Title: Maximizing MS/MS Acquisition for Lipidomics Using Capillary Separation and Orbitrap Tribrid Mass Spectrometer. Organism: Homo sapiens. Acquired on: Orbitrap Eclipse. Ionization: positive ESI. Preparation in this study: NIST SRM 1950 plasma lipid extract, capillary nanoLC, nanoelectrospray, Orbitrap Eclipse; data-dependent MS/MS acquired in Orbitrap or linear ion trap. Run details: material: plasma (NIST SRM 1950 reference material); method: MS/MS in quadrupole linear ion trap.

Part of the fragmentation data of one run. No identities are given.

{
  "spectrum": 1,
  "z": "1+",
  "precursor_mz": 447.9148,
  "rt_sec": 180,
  "peaks": [[70.950, 156], [72.993, 188], [83.050, 118], [98.915, 999], [168.050, 109], [209.048, 496], [210.944, 261], [239.945, 93], [318.821, 92], [319.145, 109], [320.813, 111], [326.722, 151], [327.944, 92], [337.380, 111], [342.064, 93], [344.219, 163], [359.798, 91], [361.195, 159], [361.687, 168], [362.118, 790], [410.033, 133], [430.266, 140]]
}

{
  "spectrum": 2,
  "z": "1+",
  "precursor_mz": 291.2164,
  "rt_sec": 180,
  "peaks": [[54.969, 47], [56.949, 162], [59.016, 160], [71.021, 40], [81.005, 61], [85.031, 40], [101.050, 999], [102.081, 35], [108.968, 103], [121.095, 86], [122.890, 74], [125.131, 37], [132.900, 34], [136.957, 45], [148.824, 90], [161.105, 34], [177.064, 57], [183.181, 39], [209.124, 40], [233.037, 114], [265.011, 50], [275.176, 70]]
}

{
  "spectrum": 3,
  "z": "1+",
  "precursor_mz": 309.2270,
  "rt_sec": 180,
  "peaks": [[56.936, 94], [58.979, 30], [69.029, 37], [71.048, 44], [72.996, 174], [83.043, 30], [85.108, 23], [91.010, 176], [101.096, 24], [113.022, 27], [169.084, 23], [173.069, 30], [187.023, 29], [221.036, 923], [223.025, 27], [225.050, 455], [227.022, 72], [229.028, 33], [239.038, 999], [244.799, 23], [250.953, 31], [293.137, 50]]
}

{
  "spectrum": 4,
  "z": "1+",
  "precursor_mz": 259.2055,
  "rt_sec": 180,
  "peaks": [[55.007, 200], [56.971, 256], [71.076, 231], [81.054, 159], [82.980, 185], [85.949, 225], [101.052, 442], [105.103, 158], [109.035, 142], [111.085, 308], [128.933, 377], [155.050, 157], [156.858, 247], [158.953, 999], [166.865, 434], [171.030, 137], [175.138, 274], [197.063, 223], [203.182, 150], [213.070, 482], [215.068, 999], [240.878, 228]]
}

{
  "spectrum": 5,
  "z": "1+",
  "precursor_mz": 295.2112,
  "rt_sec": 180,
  "peaks": [[56.945, 81], [73.029, 213], [85.018, 21], [91.052, 265], [221.032, 39], [225.007, 999], [227.015, 182], [277.172, 31]]
}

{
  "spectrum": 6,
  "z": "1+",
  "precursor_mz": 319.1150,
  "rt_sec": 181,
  "peaks": [[74.975, 152], [98.998, 999], [105.140, 79], [109.080, 104], [113.133, 185], [121.095, 183], [146.965, 165], [148.887, 185], [151.159, 107], [172.944, 79], [198.819, 100], [203.198, 118], [220.847, 86], [221.184, 94], [224.969, 108], [240.886, 123], [245.187, 96], [259.141, 179], [263.132, 93], [265.170, 87], [300.970, 129], [308.901, 145]]
}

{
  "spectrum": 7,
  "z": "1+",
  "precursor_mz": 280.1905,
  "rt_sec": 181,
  "peaks": [[57.004, 132], [58.076, 26], [58.905, 57], [60.009, 37], [81.041, 22], [84.008, 23], [87.015, 78], [87.995, 42], [100.957, 117], [111.013, 29], [148.946, 949], [150.032, 999], [163.947, 36], [185.006, 29], [207.058, 127], [208.100, 31], [219.995, 25], [221.198, 21], [261.928, 31], [264.202, 31], [269.834, 21], [280.188, 244]]
}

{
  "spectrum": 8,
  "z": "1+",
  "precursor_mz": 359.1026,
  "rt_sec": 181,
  "peaks": [[54.943, 89], [72.973, 43], [91.093, 32], [99.048, 999], [100.043, 420], [108.020, 32], [121.095, 29], [177.076, 36], [206.910, 34], [226.100, 53], [237.993, 64], [268.969, 40], [270.139, 174], [341.017, 38]]
}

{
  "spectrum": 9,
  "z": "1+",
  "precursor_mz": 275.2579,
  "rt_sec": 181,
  "peaks": [[54.944, 448], [57.012, 518], [83.042, 415], [85.075, 397], [94.986, 635], [105.028, 859], [107.012, 528], [109.059, 519], [119.096, 544], [121.077, 831], [123.097, 708], [133.094, 748], [135.103, 618], [137.081, 985], [147.067, 550], [148.883, 620], [150.848, 559], [176.931, 473], [196.872, 822], [205.151, 377], [215.117, 584], [257.026, 999]]
}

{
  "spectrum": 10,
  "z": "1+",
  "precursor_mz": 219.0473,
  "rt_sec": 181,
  "peaks": [[57.008, 42], [73.008, 893], [74.981, 35], [77.024, 37], [81.019, 24], [91.015, 999], [93.012, 25], [94.994, 205], [105.083, 72], [109.064, 28], [119.124, 23], [123.063, 27], [133.123, 24], [137.141, 58], [142.940, 76], [161.054, 59], [165.038, 37], [175.065, 29], [179.119, 51], [193.018, 25], [203.090, 29], [207.031, 33]]
}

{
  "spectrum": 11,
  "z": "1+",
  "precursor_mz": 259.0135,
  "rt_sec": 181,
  "peaks": [[54.930, 279], [81.096, 246], [83.056, 321], [99.041, 526], [100.940, 358], [107.034, 214], [110.999, 744], [129.034, 782], [138.967, 246], [147.032, 323], [157.016, 337], [158.925, 724], [160.898, 388], [166.973, 299], [174.997, 392], [182.856, 320], [185.202, 249], [187.023, 220], [202.967, 215], [213.028, 783], [214.914, 999], [216.999, 338]]
}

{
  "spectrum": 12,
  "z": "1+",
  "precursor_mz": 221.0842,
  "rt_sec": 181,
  "peaks": [[57.056, 34], [68.937, 34], [72.972, 122], [75.022, 44], [88.949, 25], [91.106, 138], [92.046, 36], [93.091, 68], [94.977, 40], [97.108, 33], [99.056, 22], [105.046, 22], [107.123, 30], [111.110, 23], [123.154, 38], [135.046, 42], [139.092, 25], [148.977, 999], [163.065, 32], [177.028, 68], [205.010, 26], [209.069, 48]]
}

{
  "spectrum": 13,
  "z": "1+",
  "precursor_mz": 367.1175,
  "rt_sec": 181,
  "peaks": [[56.988, 185], [58.957, 228], [83.059, 68], [84.976, 139], [94.954, 53], [99.001, 63], [101.042, 58], [179.044, 49], [193.064, 70], [207.904, 46], [225.905, 552], [226.240, 108], [244.007, 999], [251.098, 65], [257.097, 45], [265.063, 67], [281.245, 50], [302.997, 48], [307.119, 47], [348.872, 117], [349.303, 48], [353.224, 53]]
}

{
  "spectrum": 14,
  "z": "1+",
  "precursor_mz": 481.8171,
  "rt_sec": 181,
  "peaks": [[64.886, 237], [132.826, 308], [312.350, 225], [344.826, 237], [358.426, 260], [360.111, 516], [362.994, 280], [379.007, 359], [385.080, 306], [403.173, 342], [408.401, 336], [408.719, 999], [409.036, 286], [409.411, 272], [417.898, 331], [421.477, 246], [424.772, 275], [426.651, 519], [426.989, 413], [444.769, 330], [464.755, 359], [465.084, 210]]
}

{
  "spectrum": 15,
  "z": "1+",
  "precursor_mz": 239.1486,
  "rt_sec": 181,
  "peaks": [[42.957, 161], [54.951, 428], [56.915, 506], [68.967, 451], [71.029, 177], [80.966, 217], [83.062, 325], [86.118, 173], [93.103, 207], [95.038, 214], [97.056, 236], [105.107, 219], [107.099, 229], [109.048, 212], [121.024, 204], [123.052, 162], [156.938, 286], [158.947, 199], [184.982, 284], [196.991, 999], [213.036, 334], [223.066, 304]]
}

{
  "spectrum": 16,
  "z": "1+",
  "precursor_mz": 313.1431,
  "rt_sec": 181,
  "peaks": [[54.907, 453], [57.058, 438], [69.003, 129], [70.963, 330], [81.103, 316], [91.031, 950], [92.029, 644], [93.010, 247], [97.036, 256], [107.016, 84], [111.044, 114], [121.059, 497], [139.096, 999], [148.992, 682], [149.931, 215], [150.941, 206], [185.088, 347], [203.131, 823], [224.934, 149], [226.054, 514], [227.067, 114], [255.254, 95]]
}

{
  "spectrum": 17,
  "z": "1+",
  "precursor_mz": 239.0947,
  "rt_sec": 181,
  "peaks": [[57.011, 342], [58.088, 142], [71.053, 139], [72.999, 575], [83.085, 180], [88.972, 508], [90.992, 596], [92.889, 181], [95.102, 235], [105.086, 319], [105.909, 220], [110.113, 140], [111.041, 210], [123.979, 233], [138.002, 160], [153.898, 232], [158.123, 450], [166.083, 141], [184.033, 204], [212.062, 384], [221.837, 492], [222.145, 999]]
}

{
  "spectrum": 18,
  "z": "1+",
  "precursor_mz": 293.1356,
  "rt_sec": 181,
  "peaks": [[56.944, 112], [58.941, 55], [80.979, 49], [83.031, 62], [95.043, 89], [101.074, 999], [102.074, 53], [109.136, 42], [119.014, 48], [121.022, 41], [123.164, 122], [137.118, 37], [148.952, 139], [181.148, 41], [193.030, 79], [195.119, 35], [201.931, 45], [205.264, 40], [246.990, 42], [257.225, 35], [275.174, 80], [293.134, 531]]
}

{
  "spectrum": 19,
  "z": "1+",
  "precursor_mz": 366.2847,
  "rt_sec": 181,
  "peaks": [[56.952, 671], [58.915, 238], [97.063, 96], [98.965, 80], [101.039, 999], [107.135, 72], [129.068, 83], [137.881, 97], [146.009, 109], [157.004, 70], [173.149, 162], [183.057, 89], [215.272, 72], [230.887, 127], [249.041, 68], [256.891, 84], [270.918, 81], [305.886, 66], [313.185, 242], [323.276, 75], [324.105, 170], [348.163, 119]]
}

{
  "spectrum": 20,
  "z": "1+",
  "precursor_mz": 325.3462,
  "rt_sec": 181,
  "peaks": [[56.984, 999], [69.075, 377], [83.025, 676], [85.108, 292], [85.987, 460], [94.944, 273], [97.083, 456], [104.931, 201], [109.095, 311], [110.955, 275], [123.049, 256], [151.135, 194], [153.002, 263], [227.219, 322], [237.177, 192], [240.977, 253], [242.959, 318], [248.036, 203], [249.132, 209], [253.121, 215], [265.078, 246], [307.280, 316]]
}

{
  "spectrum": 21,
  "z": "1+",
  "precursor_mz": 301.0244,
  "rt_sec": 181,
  "peaks": [[107.145, 237], [111.021, 196], [123.115, 188], [133.176, 257], [140.165, 180], [151.028, 185], [158.982, 276], [173.097, 326], [187.057, 202], [193.103, 157], [201.140, 162], [214.091, 178], [214.757, 299], [215.064, 351], [215.953, 439], [241.993, 999], [245.146, 273], [254.906, 410], [260.199, 211], [273.131, 174], [283.095, 796], [285.183, 213]]
}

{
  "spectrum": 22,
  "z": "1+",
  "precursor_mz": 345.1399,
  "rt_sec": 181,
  "peaks": [[56.937, 153], [89.105, 128], [91.015, 185], [107.975, 999], [109.116, 385], [110.968, 389], [117.023, 131], [142.016, 123], [154.983, 143], [159.014, 131], [160.947, 260], [174.965, 149], [199.166, 125], [201.187, 199], [207.082, 343], [239.103, 289], [252.971, 262], [262.061, 140], [265.327, 121], [286.863, 295], [293.138, 125], [329.086, 391]]
}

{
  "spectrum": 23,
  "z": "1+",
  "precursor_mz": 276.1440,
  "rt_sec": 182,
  "peaks": [[54.924, 168], [56.964, 188], [92.978, 75], [95.022, 88], [99.030, 999], [99.938, 77], [105.116, 192], [112.984, 59], [132.940, 236], [134.989, 139], [135.948, 260], [138.830, 58], [144.010, 80], [145.960, 86], [148.902, 171], [162.058, 103], [181.147, 130], [190.033, 58], [203.887, 166], [217.033, 127], [222.985, 84], [230.992, 137]]
}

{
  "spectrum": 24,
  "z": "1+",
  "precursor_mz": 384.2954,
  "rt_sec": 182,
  "peaks": [[56.987, 186], [58.973, 999], [84.969, 104], [86.025, 161], [100.106, 132], [108.996, 97], [111.118, 159], [116.964, 228], [120.974, 138], [123.105, 222], [141.876, 111], [143.144, 144], [165.011, 86], [179.032, 151], [186.803, 134], [209.147, 139], [211.088, 104], [295.992, 94], [303.189, 95], [348.123, 100], [349.110, 361], [367.254, 101]]
}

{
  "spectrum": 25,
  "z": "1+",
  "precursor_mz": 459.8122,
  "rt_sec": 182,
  "peaks": [[72.931, 298], [91.077, 345], [148.993, 872], [150.049, 360], [167.014, 377], [220.973, 528], [221.886, 191], [225.112, 999], [225.796, 220], [226.180, 377], [227.185, 256], [239.058, 342], [240.092, 605], [281.043, 193], [295.086, 163], [295.991, 310], [299.135, 548], [299.842, 557], [370.164, 168], [391.901, 158], [421.921, 280], [439.759, 399]]
}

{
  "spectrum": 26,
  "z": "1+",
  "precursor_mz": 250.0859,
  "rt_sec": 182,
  "peaks": [[56.972, 349], [57.970, 200], [58.906, 394], [79.061, 229], [80.952, 297], [83.999, 237], [99.092, 180], [101.064, 465], [104.958, 175], [108.918, 195], [115.042, 154], [122.972, 171], [147.865, 169], [161.041, 333], [162.126, 341], [193.180, 227], [194.144, 239], [203.894, 157], [204.228, 261], [206.114, 323], [222.016, 208], [232.188, 999]]
}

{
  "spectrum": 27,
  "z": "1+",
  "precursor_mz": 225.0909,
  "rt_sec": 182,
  "peaks": [[54.979, 999], [69.021, 40], [72.946, 226], [83.071, 549], [95.075, 35], [107.140, 26], [121.019, 36], [123.080, 43], [135.112, 24], [209.106, 75]]
}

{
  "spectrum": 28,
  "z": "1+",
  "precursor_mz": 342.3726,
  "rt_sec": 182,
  "peaks": [[54.918, 277], [56.909, 559], [71.051, 87], [73.031, 156], [85.044, 156], [88.124, 80], [91.128, 224], [95.022, 136], [98.058, 79], [98.996, 999], [100.130, 431], [110.909, 162], [141.993, 177], [163.070, 100], [163.987, 135], [179.013, 114], [196.133, 85], [216.971, 104], [226.165, 133], [227.123, 92], [324.184, 103], [326.138, 154]]
}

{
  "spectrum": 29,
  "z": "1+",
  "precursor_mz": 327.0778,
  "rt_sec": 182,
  "peaks": [[57.018, 163], [68.889, 55], [72.963, 88], [86.089, 48], [89.006, 58], [90.086, 51], [91.083, 67], [98.992, 298], [111.013, 59], [152.104, 59], [152.947, 68], [177.125, 58], [206.085, 50], [221.093, 931], [224.952, 295], [226.962, 45], [233.069, 70], [233.870, 82], [239.076, 999], [252.034, 75], [283.312, 50], [310.120, 68]]
}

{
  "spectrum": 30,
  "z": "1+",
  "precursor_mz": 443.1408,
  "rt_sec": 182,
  "peaks": [[71.044, 120], [121.107, 47], [139.051, 128], [149.112, 33], [185.086, 266], [203.057, 999], [203.920, 22], [221.130, 21], [222.115, 32], [239.080, 35], [239.989, 28], [315.202, 25]]
}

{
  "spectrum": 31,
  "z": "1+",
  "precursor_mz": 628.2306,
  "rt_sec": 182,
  "peaks": [[149.025, 496], [151.121, 220], [169.053, 451], [220.863, 328], [223.053, 726], [224.975, 660], [227.001, 480], [238.958, 514], [240.008, 405], [241.127, 386], [284.897, 199], [295.202, 233], [297.112, 999], [301.091, 307], [303.099, 217], [355.013, 259], [355.859, 198], [359.021, 247], [371.109, 297], [371.992, 343], [373.134, 204], [391.233, 187]]
}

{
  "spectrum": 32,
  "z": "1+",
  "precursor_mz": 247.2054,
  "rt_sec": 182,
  "peaks": [[56.947, 370], [58.920, 341], [68.975, 221], [70.038, 253], [81.054, 214], [86.073, 243], [93.000, 224], [100.061, 309], [109.069, 412], [115.057, 513], [116.069, 218], [119.006, 282], [121.024, 224], [133.114, 246], [135.005, 290], [144.956, 437], [160.818, 189], [163.027, 360], [173.080, 361], [177.078, 192], [224.038, 999], [229.033, 409]]
}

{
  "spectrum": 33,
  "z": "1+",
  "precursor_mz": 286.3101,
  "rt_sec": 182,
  "peaks": [[57.005, 999], [68.988, 266], [73.041, 207], [83.027, 246], [85.109, 384], [86.023, 241], [95.118, 225], [124.983, 257], [142.020, 186], [144.901, 554], [162.913, 591], [168.046, 188], [201.076, 220], [209.251, 285], [216.201, 282], [217.034, 590], [218.905, 615], [219.266, 229], [244.950, 216], [262.873, 277], [263.297, 249], [269.873, 223]]
}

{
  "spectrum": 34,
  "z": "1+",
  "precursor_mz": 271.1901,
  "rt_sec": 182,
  "peaks": [[56.950, 668], [66.995, 280], [69.002, 437], [70.937, 285], [81.060, 246], [83.081, 334], [88.094, 727], [95.040, 515], [97.021, 325], [99.016, 406], [109.113, 251], [123.085, 351], [130.161, 620], [132.989, 335], [140.943, 288], [142.124, 999], [153.074, 246], [155.113, 233], [160.946, 242], [187.026, 249], [228.983, 821], [253.151, 489]]
}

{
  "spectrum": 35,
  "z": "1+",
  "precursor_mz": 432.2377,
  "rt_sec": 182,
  "peaks": [[56.982, 247], [80.983, 60], [85.054, 295], [99.001, 999], [110.912, 83], [119.023, 741], [120.068, 443], [120.966, 61], [135.020, 359], [135.900, 199], [149.015, 323], [150.848, 56], [167.091, 80], [208.905, 84], [210.822, 103], [233.064, 65], [321.229, 70], [322.902, 72], [327.182, 94], [362.671, 77], [363.003, 149], [415.228, 129]]
}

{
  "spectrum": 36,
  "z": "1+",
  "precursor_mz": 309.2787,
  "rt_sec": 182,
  "peaks": [[56.944, 106], [58.935, 999], [69.007, 22], [94.993, 42], [97.054, 31], [99.074, 20], [117.151, 67], [123.095, 164], [137.064, 31], [189.047, 23], [245.053, 26], [249.279, 24], [251.045, 28], [263.176, 21], [291.130, 42]]
}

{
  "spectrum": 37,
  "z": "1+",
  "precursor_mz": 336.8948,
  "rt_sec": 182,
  "peaks": [[56.958, 475], [82.900, 429], [86.042, 229], [87.034, 999], [94.971, 245], [101.047, 220], [110.885, 299], [121.099, 233], [133.010, 452], [179.184, 317], [182.865, 453], [192.209, 209], [208.241, 210], [242.020, 304], [262.986, 411], [273.177, 387], [277.072, 385], [280.871, 634], [291.158, 244], [304.109, 247], [308.915, 636], [319.127, 688]]
}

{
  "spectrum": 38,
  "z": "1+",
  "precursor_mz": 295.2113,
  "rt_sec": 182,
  "peaks": [[56.917, 213], [58.949, 168], [81.037, 158], [100.955, 999], [101.877, 531], [115.094, 282], [119.950, 103], [122.982, 179], [150.948, 113], [156.973, 713], [158.841, 249], [160.984, 746], [164.016, 178], [165.104, 285], [171.183, 905], [172.993, 128], [176.110, 118], [190.000, 195], [202.189, 117], [203.017, 423], [276.317, 291], [277.032, 273]]
}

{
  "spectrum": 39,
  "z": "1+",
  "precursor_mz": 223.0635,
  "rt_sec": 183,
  "peaks": [[56.930, 102], [68.954, 95], [79.006, 265], [81.114, 808], [82.965, 68], [93.068, 30], [95.122, 116], [97.029, 91], [99.087, 83], [100.081, 32], [105.052, 999], [106.925, 32], [109.090, 50], [118.929, 38], [123.077, 52], [133.066, 36], [146.937, 132], [165.122, 73], [169.076, 58], [197.152, 64], [207.078, 52], [208.940, 38]]
}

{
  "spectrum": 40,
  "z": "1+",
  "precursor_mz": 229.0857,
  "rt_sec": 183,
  "peaks": [[55.016, 74], [56.991, 27], [69.057, 181], [73.085, 27], [83.038, 41], [87.985, 53], [93.077, 23], [95.111, 44], [97.037, 34], [100.084, 999], [107.999, 304], [109.086, 26], [114.071, 112], [142.074, 29], [229.082, 584]]
}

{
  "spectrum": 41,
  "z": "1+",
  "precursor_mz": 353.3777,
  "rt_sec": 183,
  "peaks": [[54.922, 115], [56.895, 520], [59.045, 101], [69.075, 177], [71.008, 271], [83.048, 465], [97.081, 301], [98.950, 999], [100.022, 282], [111.075, 192], [135.149, 175], [136.853, 141], [149.028, 117], [199.217, 127], [209.157, 198], [229.846, 232], [239.125, 172], [257.053, 102], [283.260, 315], [289.320, 116], [317.329, 117], [335.088, 298]]
}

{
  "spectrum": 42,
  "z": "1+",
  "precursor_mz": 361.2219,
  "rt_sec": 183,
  "peaks": [[56.961, 349], [70.942, 360], [91.043, 437], [98.941, 345], [100.057, 416], [102.090, 355], [104.955, 340], [109.010, 336], [115.098, 360], [127.087, 440], [129.037, 999], [142.096, 568], [157.085, 541], [162.972, 603], [163.899, 336], [185.094, 855], [214.987, 415], [219.235, 444], [223.242, 314], [231.107, 392], [333.173, 553], [342.974, 623]]
}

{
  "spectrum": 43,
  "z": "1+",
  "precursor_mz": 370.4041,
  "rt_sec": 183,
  "peaks": [[56.992, 73], [71.068, 31], [72.967, 54], [99.043, 75], [111.134, 58], [121.122, 54], [149.020, 603], [149.998, 456], [166.948, 546], [167.997, 440], [179.049, 33], [225.020, 34], [225.851, 56], [281.025, 58], [281.863, 56], [282.200, 83], [298.257, 45], [298.974, 267], [300.118, 999], [310.098, 37], [328.055, 335], [335.252, 43]]
}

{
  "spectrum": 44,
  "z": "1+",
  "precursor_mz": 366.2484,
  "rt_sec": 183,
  "peaks": [[57.015, 999], [58.923, 642], [83.025, 112], [85.121, 107], [88.066, 169], [99.102, 201], [101.003, 979], [115.094, 306], [133.085, 168], [151.931, 89], [157.061, 596], [164.963, 113], [177.073, 103], [193.093, 88], [224.966, 150], [233.909, 168], [240.297, 107], [242.882, 107], [320.983, 160], [331.222, 121], [342.938, 86], [349.805, 95]]
}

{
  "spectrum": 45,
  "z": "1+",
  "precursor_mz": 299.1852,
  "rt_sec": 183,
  "peaks": [[54.960, 346], [56.959, 671], [69.070, 251], [71.009, 208], [83.044, 161], [93.050, 171], [95.020, 308], [99.076, 226], [122.982, 172], [142.134, 249], [145.104, 222], [158.920, 115], [175.126, 140], [212.848, 151], [224.870, 127], [227.064, 165], [239.130, 146], [253.013, 118], [267.001, 126], [281.011, 999], [282.016, 167], [283.032, 384]]
}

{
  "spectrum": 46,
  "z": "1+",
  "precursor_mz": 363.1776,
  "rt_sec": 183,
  "peaks": [[56.975, 507], [68.986, 43], [85.067, 24], [95.129, 45], [99.031, 52], [123.087, 65], [125.073, 22], [148.941, 999], [165.042, 28], [166.019, 39], [179.098, 28], [191.180, 25], [202.964, 73], [251.074, 128], [259.296, 22], [261.058, 24], [271.171, 61], [302.074, 26], [317.143, 36], [334.919, 56], [345.161, 84], [345.652, 28]]
}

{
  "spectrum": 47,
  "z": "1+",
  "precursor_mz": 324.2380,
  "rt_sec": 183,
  "peaks": [[56.928, 209], [58.913, 999], [86.939, 223], [97.022, 331], [101.011, 626], [113.007, 127], [115.019, 654], [141.980, 140], [183.048, 192], [193.066, 108], [213.027, 130], [224.128, 123], [227.943, 125], [240.075, 193], [254.864, 109], [255.200, 135], [260.879, 154], [283.227, 118], [289.106, 171], [295.965, 138], [306.061, 347], [307.893, 116]]
}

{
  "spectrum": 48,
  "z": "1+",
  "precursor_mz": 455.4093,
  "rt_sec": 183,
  "peaks": [[54.963, 196], [56.955, 282], [96.947, 280], [101.003, 219], [123.112, 152], [167.202, 208], [186.184, 196], [231.056, 999], [239.214, 207], [241.891, 172], [244.948, 262], [270.978, 193], [279.839, 230], [302.026, 256], [319.165, 198], [324.349, 211], [331.840, 531], [341.987, 206], [379.362, 272], [382.986, 173], [393.132, 250], [409.884, 152]]
}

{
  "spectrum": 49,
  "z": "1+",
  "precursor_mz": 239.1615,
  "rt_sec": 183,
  "peaks": [[57.084, 199], [69.060, 96], [72.969, 254], [81.067, 153], [83.021, 92], [89.021, 380], [90.984, 608], [95.061, 141], [105.001, 412], [109.023, 199], [111.115, 126], [119.070, 91], [123.146, 341], [133.062, 148], [137.025, 114], [150.914, 98], [163.025, 80], [164.965, 105], [183.024, 75], [197.207, 104], [210.840, 69], [221.111, 999]]
}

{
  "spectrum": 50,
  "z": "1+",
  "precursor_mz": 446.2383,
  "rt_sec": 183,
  "peaks": [[73.022, 195], [73.957, 78], [91.099, 161], [92.047, 44], [99.114, 999], [149.064, 104], [149.962, 44], [167.058, 86], [167.931, 61], [185.122, 31], [203.135, 98], [204.116, 96], [205.091, 52], [208.785, 57], [224.992, 70], [239.982, 46], [269.008, 60], [325.866, 51], [342.076, 73], [343.941, 40], [359.023, 234], [359.955, 686]]
}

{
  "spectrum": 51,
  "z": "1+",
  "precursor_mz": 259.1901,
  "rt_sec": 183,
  "peaks": [[57.020, 215], [69.012, 172], [70.999, 149], [85.932, 153], [95.007, 170], [99.041, 364], [101.084, 209], [111.055, 477], [115.116, 140], [122.964, 148], [128.908, 430], [130.002, 178], [142.034, 140], [143.067, 126], [158.989, 999], [166.845, 325], [175.151, 252], [184.986, 256], [212.888, 323], [215.112, 569], [217.074, 177], [241.013, 375]]
}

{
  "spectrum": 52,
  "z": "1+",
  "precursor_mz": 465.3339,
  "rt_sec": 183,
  "peaks": [[73.025, 202], [74.035, 117], [100.106, 113], [148.988, 128], [166.949, 124], [172.149, 134], [182.857, 144], [223.036, 188], [240.956, 124], [295.177, 123], [328.965, 186], [344.031, 210], [359.420, 119], [359.742, 175], [360.058, 217], [360.905, 359], [361.310, 341], [361.964, 999], [392.679, 116], [421.063, 123], [431.962, 266], [432.302, 396]]
}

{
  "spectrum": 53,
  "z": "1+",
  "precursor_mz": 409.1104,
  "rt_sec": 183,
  "peaks": [[56.950, 44], [97.127, 27], [101.055, 65], [111.028, 32], [132.974, 61], [154.896, 25], [165.008, 35], [228.984, 999], [231.177, 74], [243.882, 25], [247.036, 42], [249.135, 36], [265.195, 42], [271.101, 640], [272.799, 26], [280.130, 57], [337.376, 26], [340.881, 24], [344.802, 44], [348.867, 79], [349.229, 49], [390.912, 32]]
}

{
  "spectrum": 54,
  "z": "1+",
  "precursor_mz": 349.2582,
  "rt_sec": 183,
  "peaks": [[56.951, 325], [81.004, 40], [83.001, 57], [97.103, 42], [98.951, 65], [100.035, 64], [118.886, 53], [121.080, 54], [125.114, 50], [147.035, 999], [149.036, 343], [163.164, 73], [174.873, 48], [177.191, 48], [182.980, 53], [189.079, 43], [195.866, 55], [212.909, 62], [228.970, 478], [275.029, 45], [331.069, 91], [338.747, 41]]
}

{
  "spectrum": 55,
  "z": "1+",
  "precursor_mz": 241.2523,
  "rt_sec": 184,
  "peaks": [[54.892, 331], [56.925, 304], [68.989, 280], [81.094, 237], [83.076, 312], [85.021, 150], [95.092, 262], [97.071, 234], [98.917, 148], [100.084, 154], [105.122, 155], [109.061, 186], [113.074, 228], [121.149, 151], [156.874, 464], [159.130, 267], [174.853, 162], [185.192, 156], [196.913, 999], [212.990, 434], [214.868, 189], [222.905, 221]]
}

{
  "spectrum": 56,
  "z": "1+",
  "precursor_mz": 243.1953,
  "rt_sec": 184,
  "peaks": [[56.987, 486], [67.064, 210], [69.006, 211], [81.052, 239], [84.067, 162], [85.104, 194], [85.999, 261], [97.060, 208], [105.068, 256], [111.085, 170], [112.952, 999], [119.051, 216], [121.118, 241], [123.022, 195], [130.918, 232], [149.066, 186], [157.095, 181], [158.988, 369], [189.205, 184], [196.885, 152], [201.135, 190], [215.060, 313]]
}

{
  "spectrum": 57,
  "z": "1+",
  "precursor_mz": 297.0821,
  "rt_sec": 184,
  "peaks": [[55.019, 525], [57.022, 321], [70.995, 197], [73.012, 372], [74.061, 162], [88.030, 165], [90.982, 400], [92.974, 165], [99.021, 291], [121.147, 331], [222.960, 157], [225.135, 245], [225.870, 214], [226.938, 769], [227.910, 999], [230.140, 275], [262.139, 185], [263.197, 226], [270.201, 217], [280.090, 247], [281.858, 171], [284.088, 609]]
}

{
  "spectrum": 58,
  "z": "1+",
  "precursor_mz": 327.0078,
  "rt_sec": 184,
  "peaks": [[56.931, 51], [72.894, 173], [85.080, 79], [88.996, 47], [90.887, 62], [98.986, 610], [141.043, 45], [153.997, 107], [172.014, 51], [174.841, 78], [221.062, 649], [225.055, 411], [226.942, 74], [230.006, 46], [232.820, 77], [233.819, 70], [238.127, 64], [239.083, 999], [241.068, 74], [251.029, 54], [252.007, 110], [310.001, 56]]
}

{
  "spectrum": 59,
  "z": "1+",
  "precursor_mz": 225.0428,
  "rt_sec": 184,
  "peaks": [[54.947, 999], [56.924, 20], [72.977, 204], [83.027, 552], [84.968, 28], [95.038, 29], [106.994, 21], [109.069, 29], [121.132, 27], [123.092, 45], [209.168, 60]]
}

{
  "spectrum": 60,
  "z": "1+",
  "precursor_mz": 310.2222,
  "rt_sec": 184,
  "peaks": [[56.965, 128], [58.907, 526], [59.909, 49], [68.912, 63], [87.029, 48], [94.993, 34], [97.010, 79], [99.034, 33], [101.075, 999], [108.973, 40], [117.113, 90], [119.046, 36], [122.922, 62], [141.930, 49], [173.926, 32], [180.842, 47], [186.142, 36], [222.088, 39], [224.022, 56], [275.114, 59], [282.171, 58], [292.082, 83]]
}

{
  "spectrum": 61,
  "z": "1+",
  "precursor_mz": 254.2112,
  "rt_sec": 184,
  "peaks": [[57.042, 550], [81.021, 232], [93.042, 224], [95.000, 725], [98.987, 244], [105.077, 178], [107.039, 253], [109.061, 218], [110.099, 261], [121.085, 387], [135.124, 288], [148.998, 300], [154.029, 213], [156.016, 233], [160.989, 185], [165.899, 211], [198.030, 471], [208.177, 207], [209.161, 243], [212.256, 185], [226.192, 224], [236.103, 999]]
}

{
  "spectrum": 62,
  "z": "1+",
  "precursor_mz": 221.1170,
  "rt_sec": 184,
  "peaks": [[57.004, 39], [72.981, 999], [74.019, 480], [86.965, 77], [90.999, 798], [91.979, 637], [95.093, 150], [96.096, 116], [96.949, 29], [101.071, 60], [104.991, 60], [109.996, 33], [120.020, 60], [135.120, 40], [138.029, 38], [139.941, 91], [142.852, 40], [143.902, 40], [161.997, 54], [180.121, 97], [194.077, 70], [204.055, 534]]
}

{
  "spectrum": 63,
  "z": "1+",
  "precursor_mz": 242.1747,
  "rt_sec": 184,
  "peaks": [[45.969, 51], [54.996, 86], [56.910, 86], [69.046, 78], [83.030, 75], [85.013, 54], [86.029, 370], [108.049, 97], [114.116, 231], [125.054, 59], [125.969, 467], [127.068, 58], [157.907, 718], [160.021, 120], [175.964, 342], [181.971, 71], [198.064, 49], [199.997, 90], [214.155, 290], [215.926, 504], [224.189, 66], [242.172, 999]]
}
